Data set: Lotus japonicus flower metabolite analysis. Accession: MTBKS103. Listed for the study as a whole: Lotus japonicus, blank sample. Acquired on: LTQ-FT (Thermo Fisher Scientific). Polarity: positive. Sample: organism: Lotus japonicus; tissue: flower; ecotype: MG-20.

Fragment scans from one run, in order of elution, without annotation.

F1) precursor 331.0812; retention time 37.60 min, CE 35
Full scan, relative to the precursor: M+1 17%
{318.131, 2}
{317.086, 16}
{316.126, 100}
{313.140, 1}
{300.034, 1}
{299.107, 7}
{298.121, 7}
{285.170, 2}
{284.046, 3}
{271.213, 2}
{183.026, 1}
{168.089, 2}

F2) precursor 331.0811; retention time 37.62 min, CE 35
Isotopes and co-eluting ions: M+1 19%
{318.214, 1}
{317.192, 18}
{316.128, 100}
{313.193, 2}
{300.141, 2}
{299.126, 9}
{298.087, 7}
{285.151, 2}
{284.177, 3}
{271.064, 1}
{183.116, 1}
{168.097, 2}

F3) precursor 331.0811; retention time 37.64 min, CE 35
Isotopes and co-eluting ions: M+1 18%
{318.153, 2}
{317.110, 17}
{316.103, 100}
{313.236, 1}
{301.089, 1}
{300.244, 2}
{299.253, 7}
{298.104, 7}
{285.077, 2}
{284.109, 3}
{271.182, 2}
{183.024, 1}
{168.080, 2}

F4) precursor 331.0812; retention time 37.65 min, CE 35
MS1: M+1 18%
{318.228, 2}
{317.136, 15}
{316.148, 100}
{313.063, 1}
{301.040, 1}
{300.212, 1}
{299.186, 8}
{298.104, 7}
{285.152, 2}
{284.157, 1}
{271.071, 2}
{167.969, 3}

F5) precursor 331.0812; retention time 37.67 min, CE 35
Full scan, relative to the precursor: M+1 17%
{318.246, 2}
{317.086, 18}
{316.130, 100}
{313.207, 1}
{300.989, 1}
{300.149, 1}
{299.159, 7}
{298.114, 5}
{285.223, 1}
{284.153, 2}
{271.154, 2}
{168.065, 2}

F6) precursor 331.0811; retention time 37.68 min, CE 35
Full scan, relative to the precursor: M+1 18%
{318.113, 2}
{317.027, 16}
{316.113, 100}
{313.151, 1}
{301.161, 1}
{299.084, 7}
{298.071, 6}
{285.243, 1}
{284.244, 2}
{271.188, 2}
{183.002, 1}
{168.110, 2}

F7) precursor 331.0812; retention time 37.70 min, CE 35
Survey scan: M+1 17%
{318.191, 2}
{317.072, 16}
{316.115, 100}
{313.205, 1}
{300.064, 1}
{299.048, 7}
{298.115, 6}
{285.221, 2}
{284.295, 1}
{271.056, 2}
{168.096, 2}

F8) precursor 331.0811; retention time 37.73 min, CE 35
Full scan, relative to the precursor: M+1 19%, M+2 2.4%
{318.069, 2}
{317.088, 18}
{316.155, 100}
{313.161, 1}
{301.057, 2}
{300.222, 1}
{299.197, 7}
{298.115, 5}
{285.074, 2}
{284.036, 2}
{271.073, 2}
{183.018, 1}
{168.058, 2}

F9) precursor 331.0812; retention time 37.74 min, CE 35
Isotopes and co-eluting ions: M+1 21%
{318.069, 2}
{317.073, 17}
{316.117, 100}
{313.190, 1}
{303.139, 1}
{301.064, 1}
{300.120, 1}
{299.121, 8}
{298.098, 6}
{285.195, 2}
{284.257, 2}
{271.169, 2}
{183.087, 1}
{167.979, 2}

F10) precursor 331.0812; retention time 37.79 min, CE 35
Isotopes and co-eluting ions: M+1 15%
{318.083, 1}
{317.127, 17}
{316.128, 100}
{313.135, 2}
{301.051, 1}
{299.110, 7}
{298.075, 6}
{285.167, 2}
{284.142, 3}
{271.129, 2}
{183.048, 1}
{168.061, 2}

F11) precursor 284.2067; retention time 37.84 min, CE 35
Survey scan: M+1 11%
{240.177, 10}
{239.191, 100}
{177.168, 1}
{133.125, 2}

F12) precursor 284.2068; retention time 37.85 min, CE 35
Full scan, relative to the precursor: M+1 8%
{240.253, 10}
{239.174, 100}
{177.192, 1}
{133.152, 2}

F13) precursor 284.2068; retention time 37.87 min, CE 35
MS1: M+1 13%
{240.182, 7}
{239.085, 100}
{177.168, 1}
{133.088, 1}

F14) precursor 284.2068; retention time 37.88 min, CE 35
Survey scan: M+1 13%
{240.182, 9}
{239.085, 100}
{177.145, 1}
{133.106, 2}

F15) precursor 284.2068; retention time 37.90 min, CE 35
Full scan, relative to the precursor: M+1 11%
{240.109, 9}
{239.110, 100}
{133.137, 2}

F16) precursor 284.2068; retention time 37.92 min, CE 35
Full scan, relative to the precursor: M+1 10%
{240.205, 10}
{239.126, 100}
{177.129, 1}
{133.163, 2}

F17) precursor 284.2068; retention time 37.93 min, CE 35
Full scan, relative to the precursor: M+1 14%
{240.172, 8}
{239.100, 100}
{177.106, 1}
{133.087, 2}

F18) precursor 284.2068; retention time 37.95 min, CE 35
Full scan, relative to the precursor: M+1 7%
{240.242, 7}
{239.183, 100}

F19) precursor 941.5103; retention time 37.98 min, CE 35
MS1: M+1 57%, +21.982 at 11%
{923.226, 3}
{794.916, 47}
{778.952, 19}
{776.808, 3}
{765.010, 3}
{760.999, 11}
{725.007, 2}
{632.923, 22}
{632.134, 3}
{615.049, 71}
{614.446, 16}
{603.075, 25}
{597.241, 100}
{579.539, 5}
{457.077, 10}
{439.261, 67}
{421.263, 24}
{403.419, 2}

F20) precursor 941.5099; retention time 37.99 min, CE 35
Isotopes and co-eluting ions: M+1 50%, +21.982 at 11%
{794.917, 51}
{779.149, 17}
{776.692, 4}
{765.242, 3}
{760.995, 10}
{633.010, 19}
{632.348, 3}
{614.967, 100}
{603.073, 20}
{597.300, 84}
{579.325, 6}
{457.178, 8}
{456.177, 4}
{439.265, 61}
{421.415, 23}
{403.327, 3}
{381.345, 3}
{323.060, 3}

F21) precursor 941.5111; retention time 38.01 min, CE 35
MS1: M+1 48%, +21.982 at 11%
{922.957, 4}
{794.959, 48}
{779.102, 14}
{778.464, 5}
{776.832, 4}
{761.061, 7}
{760.332, 3}
{633.109, 21}
{632.419, 6}
{614.977, 100}
{603.065, 25}
{597.311, 84}
{579.497, 6}
{457.252, 7}
{456.454, 6}
{439.260, 58}
{421.388, 27}
{322.921, 3}

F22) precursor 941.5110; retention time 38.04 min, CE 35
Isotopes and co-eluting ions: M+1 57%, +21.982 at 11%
{795.101, 44}
{794.420, 5}
{778.975, 24}
{776.754, 4}
{760.915, 12}
{633.025, 26}
{614.951, 99}
{603.162, 26}
{597.295, 100}
{596.681, 5}
{579.529, 6}
{457.247, 10}
{456.494, 4}
{439.378, 63}
{438.751, 4}
{421.374, 30}
{403.393, 4}
{381.325, 5}

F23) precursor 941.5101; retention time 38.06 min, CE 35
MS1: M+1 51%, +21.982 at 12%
{923.059, 3}
{795.080, 50}
{779.070, 24}
{776.775, 5}
{760.896, 11}
{633.006, 24}
{632.193, 3}
{614.943, 95}
{603.100, 24}
{597.289, 100}
{579.414, 4}
{457.066, 7}
{456.265, 3}
{439.241, 65}
{421.340, 24}
{381.293, 3}
{308.894, 2}
{304.995, 2}

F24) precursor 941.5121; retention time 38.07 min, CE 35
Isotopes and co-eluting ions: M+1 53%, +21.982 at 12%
{923.062, 4}
{795.004, 59}
{779.047, 25}
{777.043, 6}
{760.987, 14}
{633.091, 24}
{632.406, 4}
{615.073, 92}
{614.393, 17}
{603.097, 35}
{597.278, 100}
{579.363, 6}
{456.997, 13}
{456.016, 3}
{439.363, 74}
{438.741, 5}
{421.314, 30}
{323.001, 3}

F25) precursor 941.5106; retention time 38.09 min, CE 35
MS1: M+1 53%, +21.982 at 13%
{923.242, 3}
{794.999, 55}
{779.018, 21}
{776.916, 4}
{760.854, 13}
{724.885, 3}
{632.949, 25}
{631.857, 2}
{614.936, 100}
{603.215, 19}
{602.588, 2}
{597.225, 97}
{579.265, 4}
{457.256, 8}
{439.249, 65}
{421.322, 23}
{323.036, 3}
{305.079, 2}

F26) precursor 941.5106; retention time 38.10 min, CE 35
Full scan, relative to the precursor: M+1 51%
{795.035, 52}
{794.407, 6}
{779.134, 16}
{776.969, 4}
{764.909, 4}
{761.065, 15}
{632.821, 29}
{614.926, 100}
{603.258, 20}
{602.589, 4}
{597.395, 86}
{596.718, 4}
{579.383, 4}
{457.244, 7}
{456.431, 6}
{439.285, 65}
{421.273, 27}
{403.409, 5}

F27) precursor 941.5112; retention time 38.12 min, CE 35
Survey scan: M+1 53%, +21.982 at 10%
{795.037, 69}
{779.133, 16}
{777.136, 2}
{765.006, 2}
{761.081, 11}
{633.041, 18}
{632.395, 8}
{614.947, 100}
{603.147, 27}
{597.181, 92}
{579.406, 5}
{457.045, 15}
{455.716, 2}
{439.351, 70}
{421.376, 23}
{381.443, 2}
{363.348, 2}
{305.230, 2}

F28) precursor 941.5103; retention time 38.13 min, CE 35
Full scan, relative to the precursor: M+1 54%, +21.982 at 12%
{795.055, 82}
{779.145, 19}
{776.855, 5}
{761.243, 6}
{760.585, 4}
{633.148, 26}
{632.507, 5}
{615.181, 75}
{614.532, 26}
{603.080, 26}
{597.282, 100}
{579.297, 5}
{457.142, 8}
{456.308, 5}
{439.253, 77}
{421.369, 37}
{403.433, 3}
{323.106, 3}

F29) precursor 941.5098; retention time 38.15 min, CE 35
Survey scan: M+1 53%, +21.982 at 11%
{795.017, 100}
{778.929, 18}
{777.017, 3}
{765.190, 3}
{761.014, 13}
{632.852, 26}
{614.946, 87}
{603.076, 23}
{597.438, 93}
{596.745, 12}
{579.396, 6}
{456.948, 13}
{439.276, 84}
{421.438, 27}
{403.404, 3}
{381.275, 5}
{363.388, 2}
{305.043, 3}

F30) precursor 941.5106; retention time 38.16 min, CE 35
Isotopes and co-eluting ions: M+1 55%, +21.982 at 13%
{795.059, 100}
{779.121, 10}
{778.438, 2}
{776.975, 2}
{761.135, 6}
{632.987, 15}
{615.164, 55}
{614.530, 20}
{603.148, 20}
{597.214, 84}
{579.389, 6}
{457.108, 9}
{439.235, 68}
{421.421, 25}
{420.782, 3}
{403.384, 2}
{381.328, 4}
{323.222, 3}

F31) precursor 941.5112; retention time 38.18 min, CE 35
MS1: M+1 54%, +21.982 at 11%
{795.124, 100}
{779.119, 7}
{776.866, 2}
{765.089, 2}
{761.021, 4}
{633.077, 10}
{615.096, 54}
{614.303, 4}
{603.103, 14}
{597.216, 63}
{596.583, 6}
{579.496, 5}
{457.228, 6}
{456.251, 4}
{439.352, 56}
{421.332, 24}
{381.301, 2}
{322.983, 2}

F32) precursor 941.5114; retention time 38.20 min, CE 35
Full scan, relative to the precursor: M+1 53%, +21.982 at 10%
{795.136, 100}
{794.528, 5}
{779.122, 12}
{776.997, 2}
{761.042, 4}
{633.025, 10}
{632.422, 4}
{614.949, 54}
{603.138, 16}
{597.231, 81}
{579.355, 4}
{457.150, 5}
{456.374, 3}
{439.340, 51}
{438.716, 6}
{421.377, 23}
{403.442, 3}
{381.300, 2}

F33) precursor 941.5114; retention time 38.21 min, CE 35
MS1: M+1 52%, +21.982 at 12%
{795.200, 100}
{779.198, 7}
{776.871, 2}
{765.111, 2}
{760.992, 3}
{633.037, 9}
{614.958, 39}
{614.353, 5}
{603.135, 12}
{597.304, 59}
{579.496, 5}
{457.114, 5}
{456.456, 3}
{439.221, 47}
{421.387, 22}
{381.362, 2}
{322.980, 1}
{304.917, 2}

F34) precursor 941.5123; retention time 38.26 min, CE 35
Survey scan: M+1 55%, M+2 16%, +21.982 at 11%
{795.113, 100}
{779.196, 5}
{765.169, 2}
{761.061, 1}
{633.072, 8}
{632.286, 2}
{614.896, 37}
{614.254, 3}
{603.141, 12}
{597.208, 58}
{579.539, 2}
{457.055, 7}
{456.142, 1}
{439.225, 43}
{421.360, 17}
{403.465, 3}
{381.214, 2}
{305.089, 1}

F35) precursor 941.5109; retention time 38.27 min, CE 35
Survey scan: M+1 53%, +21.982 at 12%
{795.170, 100}
{779.113, 7}
{777.234, 1}
{760.567, 2}
{632.836, 8}
{615.111, 36}
{614.380, 6}
{603.143, 11}
{597.229, 62}
{579.331, 4}
{457.127, 6}
{456.144, 2}
{439.335, 52}
{421.333, 17}
{409.478, 2}
{403.447, 1}
{381.434, 2}
{323.132, 2}

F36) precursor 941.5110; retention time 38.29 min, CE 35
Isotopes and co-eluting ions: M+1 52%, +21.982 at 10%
{795.219, 100}
{779.201, 5}
{761.066, 3}
{633.177, 10}
{632.495, 3}
{614.996, 43}
{603.215, 13}
{602.581, 3}
{597.274, 64}
{579.357, 5}
{456.724, 6}
{439.353, 49}
{438.738, 3}
{421.377, 19}
{409.285, 2}
{403.479, 2}
{381.223, 2}
{305.106, 2}

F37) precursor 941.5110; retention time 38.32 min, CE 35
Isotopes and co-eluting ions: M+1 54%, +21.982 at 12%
{795.074, 100}
{779.170, 6}
{777.042, 1}
{764.938, 1}
{760.874, 2}
{633.044, 6}
{632.406, 1}
{614.932, 41}
{603.083, 12}
{597.287, 57}
{579.499, 5}
{456.904, 7}
{439.229, 46}
{431.144, 1}
{421.273, 21}
{403.421, 2}
{381.287, 2}
{322.965, 1}

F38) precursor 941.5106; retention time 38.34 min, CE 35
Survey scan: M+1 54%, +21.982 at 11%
{795.262, 100}
{794.597, 10}
{779.025, 8}
{764.983, 2}
{761.309, 2}
{633.124, 9}
{632.438, 3}
{615.145, 40}
{614.464, 9}
{602.981, 14}
{597.220, 69}
{579.443, 3}
{457.065, 8}
{439.250, 54}
{421.392, 25}
{409.361, 2}
{381.380, 3}
{305.095, 2}

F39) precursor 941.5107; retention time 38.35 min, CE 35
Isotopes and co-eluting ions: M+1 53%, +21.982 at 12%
{795.220, 100}
{779.219, 4}
{778.555, 1}
{777.116, 2}
{765.145, 3}
{761.254, 2}
{760.434, 2}
{633.047, 8}
{614.960, 43}
{603.135, 13}
{597.217, 63}
{579.366, 4}
{457.277, 7}
{456.479, 2}
{439.269, 49}
{421.380, 22}
{323.012, 2}
{305.070, 2}

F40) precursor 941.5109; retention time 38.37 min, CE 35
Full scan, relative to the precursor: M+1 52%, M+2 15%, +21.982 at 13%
{795.114, 100}
{779.011, 6}
{765.171, 2}
{761.181, 3}
{632.885, 10}
{615.038, 39}
{614.411, 3}
{603.164, 10}
{597.210, 60}
{579.508, 5}
{457.015, 6}
{455.999, 2}
{439.266, 45}
{421.461, 20}
{409.488, 2}
{403.454, 2}
{381.341, 2}
{305.150, 2}

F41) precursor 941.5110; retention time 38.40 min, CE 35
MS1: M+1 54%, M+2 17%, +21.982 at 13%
{795.098, 100}
{779.194, 6}
{776.747, 2}
{765.246, 2}
{761.060, 4}
{632.947, 10}
{615.142, 35}
{614.466, 7}
{603.073, 12}
{597.245, 61}
{579.490, 4}
{456.959, 6}
{456.131, 1}
{439.304, 48}
{421.423, 20}
{403.475, 3}
{381.343, 2}
{323.004, 1}

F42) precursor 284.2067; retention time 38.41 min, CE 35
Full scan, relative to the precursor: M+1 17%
{240.200, 9}
{239.134, 100}
{177.110, 2}
{133.039, 1}

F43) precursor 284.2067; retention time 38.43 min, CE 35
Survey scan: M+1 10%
{240.203, 9}
{239.149, 100}
{133.144, 2}

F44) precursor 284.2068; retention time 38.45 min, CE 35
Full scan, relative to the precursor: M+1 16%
{240.057, 9}
{239.135, 100}
{177.093, 1}
{133.106, 2}

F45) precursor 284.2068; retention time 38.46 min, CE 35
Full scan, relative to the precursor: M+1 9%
{240.079, 8}
{239.110, 100}
{177.133, 1}
{133.082, 2}

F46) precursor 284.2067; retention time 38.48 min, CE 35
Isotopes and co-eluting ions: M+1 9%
{240.098, 8}
{239.096, 100}
{177.153, 1}
{133.109, 2}

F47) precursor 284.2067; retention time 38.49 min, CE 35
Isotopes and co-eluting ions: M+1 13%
{240.157, 7}
{239.150, 100}
{177.056, 1}
{133.065, 1}

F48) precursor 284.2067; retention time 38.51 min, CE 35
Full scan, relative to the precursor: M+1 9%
{240.171, 9}
{239.066, 100}
{177.175, 1}
{133.108, 2}

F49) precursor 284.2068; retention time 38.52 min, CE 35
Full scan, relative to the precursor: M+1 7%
{240.102, 8}
{239.116, 100}
{177.028, 1}
{133.072, 2}

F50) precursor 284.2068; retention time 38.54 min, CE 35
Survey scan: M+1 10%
{240.237, 7}
{239.176, 100}
{177.140, 1}
{133.115, 2}

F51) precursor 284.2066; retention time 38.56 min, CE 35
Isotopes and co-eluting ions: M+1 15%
{240.171, 7}
{239.134, 100}
{177.125, 1}
{133.161, 2}

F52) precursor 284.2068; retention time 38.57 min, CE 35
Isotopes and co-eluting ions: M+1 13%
{240.078, 8}
{239.119, 100}
{177.069, 1}
{133.058, 2}

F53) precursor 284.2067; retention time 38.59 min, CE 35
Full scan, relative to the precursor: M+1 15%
{240.201, 8}
{239.102, 100}
{133.097, 1}

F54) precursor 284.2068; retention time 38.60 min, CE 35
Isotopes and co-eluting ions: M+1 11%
{240.209, 8}
{239.125, 100}
{177.139, 1}
{133.068, 1}

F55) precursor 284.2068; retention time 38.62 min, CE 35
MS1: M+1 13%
{240.225, 9}
{239.137, 100}
{177.120, 1}
{133.009, 2}

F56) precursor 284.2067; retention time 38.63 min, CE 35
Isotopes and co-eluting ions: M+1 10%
{240.262, 9}
{239.146, 100}
{177.047, 1}
{133.133, 2}

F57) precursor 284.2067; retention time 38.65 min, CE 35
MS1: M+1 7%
{240.154, 9}
{239.111, 100}
{177.227, 1}
{133.034, 2}

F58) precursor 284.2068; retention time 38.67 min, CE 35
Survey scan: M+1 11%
{240.177, 9}
{239.119, 100}
{177.109, 2}
{133.156, 2}

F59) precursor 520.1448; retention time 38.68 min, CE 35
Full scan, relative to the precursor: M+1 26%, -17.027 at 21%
{502.703, 13}
{501.915, 4}
{444.037, 3}
{442.825, 15}
{424.770, 1}
{381.904, 13}
{380.940, 100}
{321.965, 1}
{321.001, 13}
{293.125, 6}
{258.912, 13}
{198.965, 2}

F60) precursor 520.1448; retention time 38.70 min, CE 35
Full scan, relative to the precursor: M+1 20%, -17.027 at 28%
{501.842, 2}
{443.906, 2}
{442.942, 14}
{414.834, 1}
{381.954, 10}
{380.871, 100}
{352.743, 1}
{320.958, 10}
{292.947, 5}
{258.971, 12}
{198.931, 2}

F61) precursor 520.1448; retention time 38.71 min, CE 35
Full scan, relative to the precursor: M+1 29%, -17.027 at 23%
{502.610, 15}
{501.829, 1}
{443.951, 2}
{442.900, 13}
{414.728, 2}
{381.984, 10}
{380.958, 100}
{322.059, 1}
{321.060, 11}
{293.145, 5}
{258.977, 8}
{199.034, 2}

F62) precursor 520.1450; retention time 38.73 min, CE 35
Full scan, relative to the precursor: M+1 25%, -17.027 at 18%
{503.547, 2}
{502.442, 20}
{443.993, 2}
{442.903, 15}
{424.660, 1}
{415.040, 1}
{381.967, 9}
{380.895, 100}
{320.971, 12}
{293.137, 4}
{258.873, 10}
{199.042, 2}

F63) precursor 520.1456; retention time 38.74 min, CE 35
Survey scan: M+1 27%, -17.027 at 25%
{502.681, 15}
{501.849, 2}
{444.077, 2}
{442.995, 12}
{442.389, 2}
{424.788, 1}
{414.848, 2}
{381.938, 12}
{380.881, 100}
{352.707, 2}
{322.015, 1}
{321.010, 13}
{292.954, 7}
{259.076, 9}
{231.214, 1}
{199.152, 1}

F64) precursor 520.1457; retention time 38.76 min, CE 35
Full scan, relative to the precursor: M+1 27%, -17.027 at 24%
{503.532, 3}
{502.593, 12}
{501.810, 2}
{444.034, 2}
{442.875, 15}
{424.676, 1}
{414.774, 1}
{381.940, 11}
{380.944, 100}
{322.087, 1}
{321.139, 11}
{292.998, 6}
{258.850, 11}
{231.074, 1}
{198.941, 2}

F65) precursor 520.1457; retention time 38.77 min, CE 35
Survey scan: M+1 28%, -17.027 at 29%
{443.992, 2}
{442.944, 13}
{424.817, 1}
{414.772, 1}
{381.899, 10}
{380.884, 100}
{322.005, 1}
{320.970, 12}
{293.072, 5}
{259.069, 9}
{198.957, 2}

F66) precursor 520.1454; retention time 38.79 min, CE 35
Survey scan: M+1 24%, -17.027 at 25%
{503.811, 1}
{502.510, 15}
{444.063, 2}
{442.912, 15}
{424.675, 1}
{415.045, 1}
{381.914, 12}
{380.906, 100}
{362.810, 1}
{352.745, 1}
{322.071, 2}
{321.039, 11}
{293.174, 5}
{260.132, 1}
{258.860, 11}
{198.859, 2}

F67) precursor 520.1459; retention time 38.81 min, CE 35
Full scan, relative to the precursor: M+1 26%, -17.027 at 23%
{502.694, 15}
{501.922, 4}
{443.977, 2}
{442.908, 14}
{382.022, 10}
{380.957, 100}
{362.846, 1}
{352.790, 2}
{322.035, 1}
{320.979, 13}
{293.099, 6}
{258.901, 11}
{199.007, 1}

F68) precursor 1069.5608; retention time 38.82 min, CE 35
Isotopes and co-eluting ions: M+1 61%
{923.205, 43}
{922.580, 10}
{907.094, 14}
{889.105, 10}
{760.995, 25}
{742.945, 76}
{742.324, 8}
{731.111, 27}
{725.285, 100}
{724.676, 24}
{713.184, 9}
{599.297, 18}
{585.166, 30}
{581.368, 57}
{566.958, 75}
{441.296, 10}
{423.370, 64}
{405.443, 13}

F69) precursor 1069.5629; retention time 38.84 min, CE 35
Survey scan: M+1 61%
{923.116, 33}
{922.292, 5}
{906.901, 17}
{889.058, 10}
{760.889, 15}
{743.193, 46}
{742.517, 30}
{730.895, 23}
{725.110, 100}
{713.224, 5}
{599.559, 9}
{584.913, 28}
{581.335, 46}
{567.052, 44}
{548.903, 7}
{441.354, 9}
{423.353, 62}
{405.388, 15}

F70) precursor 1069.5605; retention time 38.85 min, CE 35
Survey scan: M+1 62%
{923.026, 37}
{906.979, 20}
{888.785, 6}
{760.997, 21}
{743.111, 78}
{742.478, 21}
{731.166, 17}
{725.104, 100}
{713.070, 5}
{599.232, 12}
{585.117, 21}
{584.505, 6}
{581.361, 54}
{566.912, 66}
{549.176, 9}
{440.962, 6}
{423.317, 52}
{405.441, 13}

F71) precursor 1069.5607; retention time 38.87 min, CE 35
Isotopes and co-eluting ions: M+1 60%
{923.072, 32}
{922.423, 5}
{906.775, 9}
{889.350, 7}
{888.615, 5}
{761.384, 7}
{760.742, 16}
{743.165, 59}
{742.468, 9}
{731.225, 35}
{725.089, 100}
{599.171, 15}
{585.015, 26}
{581.302, 46}
{566.959, 49}
{441.228, 8}
{423.389, 45}
{405.433, 18}

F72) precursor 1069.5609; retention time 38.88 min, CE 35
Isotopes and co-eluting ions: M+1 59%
{923.024, 31}
{922.273, 4}
{907.140, 16}
{889.007, 10}
{760.709, 25}
{743.097, 71}
{742.313, 13}
{731.067, 24}
{725.071, 100}
{713.273, 7}
{599.177, 7}
{585.143, 29}
{581.294, 57}
{566.985, 64}
{549.017, 5}
{441.151, 9}
{423.321, 70}
{405.382, 14}

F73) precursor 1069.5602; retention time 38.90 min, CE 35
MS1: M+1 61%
{923.163, 25}
{922.550, 8}
{907.018, 18}
{888.761, 5}
{760.828, 25}
{742.928, 71}
{742.131, 5}
{731.103, 23}
{725.219, 100}
{599.339, 12}
{585.184, 23}
{584.408, 8}
{581.340, 67}
{567.171, 53}
{548.972, 11}
{441.329, 8}
{423.390, 56}
{405.349, 10}

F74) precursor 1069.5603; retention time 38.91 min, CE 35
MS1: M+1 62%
{923.123, 33}
{907.017, 12}
{888.957, 7}
{761.183, 15}
{760.550, 7}
{743.085, 76}
{742.260, 11}
{731.140, 13}
{725.238, 100}
{599.358, 11}
{585.138, 21}
{584.420, 5}
{581.365, 47}
{567.139, 46}
{566.512, 5}
{441.118, 8}
{423.355, 53}
{405.435, 11}
